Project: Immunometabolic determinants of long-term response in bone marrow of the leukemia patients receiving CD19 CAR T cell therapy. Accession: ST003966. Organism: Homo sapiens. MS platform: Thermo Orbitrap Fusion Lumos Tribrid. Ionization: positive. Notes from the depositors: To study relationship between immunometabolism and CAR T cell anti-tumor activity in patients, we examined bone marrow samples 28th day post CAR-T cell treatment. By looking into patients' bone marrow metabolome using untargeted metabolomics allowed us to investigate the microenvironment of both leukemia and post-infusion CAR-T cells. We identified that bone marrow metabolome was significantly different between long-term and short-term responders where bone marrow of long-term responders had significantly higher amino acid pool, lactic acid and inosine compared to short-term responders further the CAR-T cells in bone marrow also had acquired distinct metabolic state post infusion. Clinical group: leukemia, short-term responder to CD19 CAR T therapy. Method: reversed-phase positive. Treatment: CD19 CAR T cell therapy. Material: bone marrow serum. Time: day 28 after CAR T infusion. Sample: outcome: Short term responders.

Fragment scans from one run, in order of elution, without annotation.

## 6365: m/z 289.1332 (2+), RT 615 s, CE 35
67.054|0.250
69.070|0.073
81.070|0.267
86.096|0.599
93.070|0.076
95.085|0.180
102.091|0.084
104.107|0.505
109.101|0.076
125.000|0.390
131.000|0.092
140.985|0.067
141.982|0.076
157.016|0.067
167.023|0.091
181.026|0.154
184.073|1.000
190.003|0.069
217.938|0.084
240.099|0.984
255.954|0.074
256.024|0.096
259.001|0.238
277.012|0.074
280.127|0.111
289.132|0.122
315.028|0.100
338.165|0.228

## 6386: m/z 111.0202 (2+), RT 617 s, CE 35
42.034|0.402
58.932|0.044
75.935|0.174
79.497|0.028
85.943|0.028
88.503|0.957
91.006|0.034
93.946|0.050
97.508|0.387
100.011|0.976
115.964|0.034
116.962|1.000
117.970|0.028
134.972|0.505
152.983|0.022
157.988|0.264
178.289|0.033

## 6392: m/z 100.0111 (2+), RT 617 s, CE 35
41.039|0.067
42.034|0.200
43.018|0.372
44.013|0.123
44.049|0.130
44.150|0.063
52.431|0.066
55.054|1.000
56.049|0.147
57.647|0.066
58.029|0.192
58.053|0.163
58.065|0.232
61.010|0.089
69.033|0.086
72.044|0.110
72.068|0.134
72.081|0.390
75.026|0.105
77.041|0.195
79.021|0.074
82.065|0.125
83.085|0.162
93.036|0.078
96.599|0.072
97.642|0.069
178.285|0.499
178.295|0.187

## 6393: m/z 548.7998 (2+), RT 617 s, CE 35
86.096|0.236
104.107|1.000
105.110|0.049
125.000|0.053
178.292|0.047
184.073|0.895
185.076|0.033
240.100|0.040
255.954|0.022
259.001|0.028
314.030|0.034
337.274|0.024
338.165|0.104
502.328|0.313
503.332|0.071
518.186|0.029
520.339|0.607
521.230|0.135
521.342|0.133
522.233|0.026
539.793|0.029
548.799|0.288
576.258|0.185
577.257|0.390
578.257|0.141

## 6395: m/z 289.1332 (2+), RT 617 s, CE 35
67.054|0.384
69.070|0.103
81.070|0.354
86.096|0.666
95.085|0.269
102.091|0.091
104.107|0.392
125.000|0.449
141.982|0.086
149.584|0.085
149.599|0.206
149.607|0.284
149.615|0.371
149.623|0.246
149.631|0.139
167.022|0.118
169.085|0.112
175.988|0.100
178.288|0.096
181.026|0.145
184.073|1.000
217.938|0.166
240.099|0.987
259.001|0.267
277.012|0.121
280.127|0.103
315.028|0.105
338.164|0.248

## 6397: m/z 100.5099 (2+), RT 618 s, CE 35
42.034|0.142
43.018|0.580
44.021|0.024
44.049|0.049
50.726|0.024
55.054|0.181
56.049|0.029
58.029|0.034
58.065|0.033
59.060|0.523
60.044|1.000
61.010|0.022
72.080|0.067
77.042|0.030
83.085|0.032
178.290|0.076

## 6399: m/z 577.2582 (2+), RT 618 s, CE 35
86.096|0.072
104.107|0.187
171.992|0.015
178.289|0.047
184.073|0.050
186.008|0.012
190.003|0.016
222.089|0.015
226.040|0.014
238.470|0.012
240.055|0.018
255.954|0.031
256.978|0.021
257.478|0.031
259.001|0.053
338.165|0.142
379.088|0.028
379.191|0.014
379.588|0.056
380.088|0.020
394.192|0.017
457.713|0.014
518.185|0.046
521.230|0.249
547.222|0.017
547.721|0.033
548.222|0.021
577.257|1.000

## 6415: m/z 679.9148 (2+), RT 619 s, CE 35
104.107|0.382
125.000|0.077
133.086|0.028
149.599|0.039
149.609|0.068
149.619|0.064
149.629|0.039
163.015|0.032
181.026|0.023
184.073|1.000
185.077|0.039
240.100|0.034
314.030|0.033
338.165|0.073
478.329|0.114
502.329|0.163
503.332|0.041
520.232|0.027
521.231|0.091
526.328|0.244
527.332|0.056
576.259|0.203
577.257|0.329
578.257|0.116
679.914|0.158
782.568|0.256
783.572|0.118
784.578|0.025

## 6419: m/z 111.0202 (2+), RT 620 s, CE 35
42.034|0.315
58.932|0.030
75.935|0.140
79.497|0.028
85.943|0.026
88.503|1.000
93.946|0.025
97.508|0.247
100.011|0.502
116.962|0.761
134.972|0.194
157.988|0.076

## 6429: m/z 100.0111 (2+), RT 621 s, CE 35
41.038|0.072
42.034|0.117
43.018|0.672
44.013|0.107
44.021|0.079
44.049|0.163
48.665|0.066
55.018|0.103
55.054|1.000
56.049|0.080
57.044|0.095
57.057|0.137
58.029|0.137
58.065|0.144
61.010|0.087
63.129|0.065
68.994|0.067
70.065|0.113
72.044|0.162
72.081|0.460
77.041|0.087
82.065|0.104
83.085|0.188
86.736|0.064
91.611|0.066
159.531|0.061
178.282|0.187
178.292|0.659

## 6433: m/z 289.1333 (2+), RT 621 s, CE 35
67.054|0.260
81.070|0.223
86.096|0.445
93.070|0.076
95.085|0.169
104.107|0.493
107.085|0.082
124.999|0.333
131.000|0.081
149.579|0.082
149.597|0.147
149.607|0.308
149.617|0.379
149.627|0.228
149.636|0.117
149.645|0.093
167.022|0.097
178.290|0.123
181.025|0.162
184.073|1.000
190.003|0.082
217.938|0.091
240.099|0.734
259.001|0.197
277.011|0.092
289.130|0.094
315.028|0.121
338.165|0.179

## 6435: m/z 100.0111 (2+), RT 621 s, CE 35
42.034|0.214
43.018|0.740
44.013|0.032
44.021|0.025
44.049|0.033
55.018|0.021
55.054|0.220
56.049|0.033
58.028|0.039
58.065|0.025
59.060|0.624
60.044|1.000
72.044|0.025
72.080|0.116
77.041|0.022
83.085|0.028
178.285|0.099
178.295|0.038

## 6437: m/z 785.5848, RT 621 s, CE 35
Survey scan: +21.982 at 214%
86.096|0.112
124.999|0.090
184.073|1.000
185.077|0.169
186.077|0.046
785.585|0.039

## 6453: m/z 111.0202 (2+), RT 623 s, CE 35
42.034|0.457
58.932|0.054
75.935|0.171
79.497|0.037
85.943|0.029
88.503|0.936
91.005|0.040
93.946|0.045
97.508|0.385
100.011|1.000
102.946|0.021
109.016|0.021
116.962|0.983
134.972|0.516
152.983|0.021
157.988|0.301

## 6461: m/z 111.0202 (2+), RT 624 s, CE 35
42.034|0.317
58.932|0.041
75.935|0.148
79.497|0.031
85.943|0.026
88.503|1.000
89.005|0.036
93.946|0.027
97.508|0.218
100.011|0.471
100.512|0.030
116.962|0.790
134.972|0.184
157.988|0.079
178.287|0.021

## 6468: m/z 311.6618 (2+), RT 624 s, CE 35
74.775|0.068
81.070|0.101
95.085|0.181
97.065|0.125
104.107|0.164
105.070|0.118
109.101|0.127
121.101|0.072
123.080|0.136
127.503|0.070
140.227|0.071
159.020|0.133
167.022|0.085
178.289|1.000
184.073|0.166
201.046|0.190
215.082|0.132
219.057|0.386
237.110|0.106
240.099|0.216
255.955|0.079
259.000|0.136
315.028|0.116
320.870|0.074
370.828|0.071
413.105|0.075
538.715|0.075
605.944|0.076

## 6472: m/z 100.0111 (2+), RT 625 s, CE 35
42.034|0.109
43.018|0.623
43.454|0.066
44.013|0.109
44.021|0.069
44.049|0.191
44.647|0.055
50.450|0.062
55.018|0.103
55.054|1.000
56.049|0.104
57.044|0.109
57.057|0.079
58.028|0.211
58.065|0.168
59.031|0.086
66.610|0.070
72.044|0.139
72.080|0.412
75.026|0.098
77.041|0.079
82.065|0.106
83.085|0.163
85.088|0.054
165.479|0.059
178.284|0.487
178.294|0.223
195.199|0.056

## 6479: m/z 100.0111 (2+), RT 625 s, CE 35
42.034|0.137
43.018|0.643
44.013|0.031
44.049|0.026
55.054|0.226
56.049|0.026
58.028|0.039
58.065|0.025
59.060|0.603
60.044|1.000
72.081|0.075
77.041|0.023
83.085|0.037
178.290|0.058

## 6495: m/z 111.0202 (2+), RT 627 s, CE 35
42.034|0.441
58.932|0.056
75.935|0.180
79.498|0.034
85.943|0.028
88.503|0.911
91.006|0.044
93.946|0.052
97.508|0.360
100.011|0.960
102.946|0.022
115.964|0.023
116.962|1.000
117.970|0.025
134.972|0.534
157.988|0.302

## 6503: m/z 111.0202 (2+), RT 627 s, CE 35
42.034|0.330
58.932|0.048
75.935|0.173
79.498|0.025
85.943|0.030
88.503|1.000
89.005|0.045
93.946|0.032
97.508|0.214
100.011|0.494
100.513|0.031
116.962|0.809
134.972|0.190
157.988|0.081

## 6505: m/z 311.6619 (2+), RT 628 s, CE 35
69.070|0.151
71.085|0.144
80.274|0.088
81.070|0.124
86.096|0.132
95.085|0.219
97.065|0.117
101.787|0.090
104.107|0.143
109.101|0.245
111.044|0.087
121.101|0.094
123.080|0.247
130.388|0.087
167.022|0.162
178.291|1.000
201.046|0.183
219.056|0.406
240.099|0.163
245.530|0.092
259.001|0.128
268.206|0.089
299.916|0.087
333.037|0.099
417.587|0.090
437.729|0.099
457.257|0.100
503.806|0.094

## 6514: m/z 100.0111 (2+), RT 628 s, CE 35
41.038|0.053
42.034|0.103
43.018|0.558
44.013|0.058
44.049|0.183
53.038|0.081
55.018|0.044
55.054|1.000
56.049|0.094
57.045|0.076
57.057|0.097
58.029|0.085
58.065|0.149
59.031|0.060
61.010|0.099
61.764|0.044
68.994|0.058
70.065|0.089
72.044|0.091
72.080|0.462
75.026|0.062
77.041|0.168
81.070|0.047
82.065|0.050
83.085|0.080
95.466|0.047
115.362|0.047
178.291|0.178

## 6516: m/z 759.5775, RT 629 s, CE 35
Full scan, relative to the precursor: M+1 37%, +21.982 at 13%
86.096|0.130
125.000|0.075
184.073|1.000
185.077|0.116
186.078|0.035

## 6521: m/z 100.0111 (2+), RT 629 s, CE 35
41.038|0.024
42.034|0.204
43.018|0.723
44.013|0.042
44.049|0.043
55.054|0.264
56.049|0.022
57.070|0.021
58.029|0.021
58.065|0.031
59.031|0.027
59.060|0.739
60.044|1.000
70.065|0.026
72.044|0.025
72.081|0.089
77.041|0.042
83.085|0.041
178.286|0.037

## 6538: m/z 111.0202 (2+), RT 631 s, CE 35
42.034|0.397
58.932|0.054
75.935|0.167
79.498|0.033
85.943|0.032
88.503|0.865
91.005|0.040
93.946|0.038
97.508|0.364
100.011|0.829
102.946|0.022
115.964|0.026
116.962|1.000
117.969|0.033
134.972|0.493
157.988|0.292

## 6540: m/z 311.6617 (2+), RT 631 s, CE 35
69.070|0.170
73.028|0.132
81.070|0.140
83.085|0.136
86.096|0.149
93.070|0.134
95.085|0.481
97.064|0.192
99.044|0.202
104.107|0.141
105.070|0.211
107.085|0.250
109.101|0.391
121.101|0.229
123.080|0.323
135.080|0.150
137.096|0.246
178.285|0.918
199.085|0.147
201.046|0.268
219.057|1.000
237.111|0.135
240.099|0.364
247.556|0.139
259.002|0.215
315.028|0.144
344.877|0.136
549.872|0.139

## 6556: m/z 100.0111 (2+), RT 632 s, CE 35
41.039|0.074
42.034|0.129
42.309|0.050
43.018|0.605
44.013|0.113
44.021|0.091
44.049|0.243
53.038|0.060
55.018|0.087
55.054|1.000
57.045|0.099
57.057|0.092
58.029|0.090
58.065|0.113
69.450|0.052
70.065|0.092
72.044|0.114
72.080|0.545
74.929|0.048
75.026|0.066
77.041|0.163
78.270|0.053
82.065|0.107
83.085|0.160
131.277|0.050
178.281|0.115
178.291|0.598
189.229|0.049

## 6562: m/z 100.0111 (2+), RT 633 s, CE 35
42.034|0.177
43.018|0.774
44.013|0.029
44.049|0.077
50.725|0.023
55.018|0.021
55.054|0.297
56.049|0.027
58.029|0.035
58.065|0.046
59.060|0.802
60.044|1.000
61.010|0.025
70.065|0.027
72.044|0.020
72.080|0.149
75.026|0.031
77.041|0.050
83.085|0.043
93.036|0.022
178.289|0.150

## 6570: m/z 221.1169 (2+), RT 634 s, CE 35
57.070|0.406
81.069|0.516
91.054|0.432
95.085|0.544
105.069|0.940
107.085|0.393
109.065|0.373
109.101|0.339
111.044|0.354
119.085|0.802
121.101|0.654
123.080|0.833
133.101|0.996
137.096|0.396
145.101|0.350
147.117|0.633
149.095|0.405
150.099|1.000
152.070|0.378
161.096|0.723
161.133|0.546
167.982|0.656
175.111|0.597
178.286|0.931
180.102|0.451
190.998|0.682
203.142|0.343
221.117|0.681

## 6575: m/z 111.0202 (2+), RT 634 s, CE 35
42.034|0.325
58.932|0.042
75.935|0.143
79.497|0.026
85.943|0.028
88.503|1.000
93.946|0.030
97.508|0.241
100.011|0.486
116.962|0.794
134.972|0.214
157.988|0.080
178.291|0.036
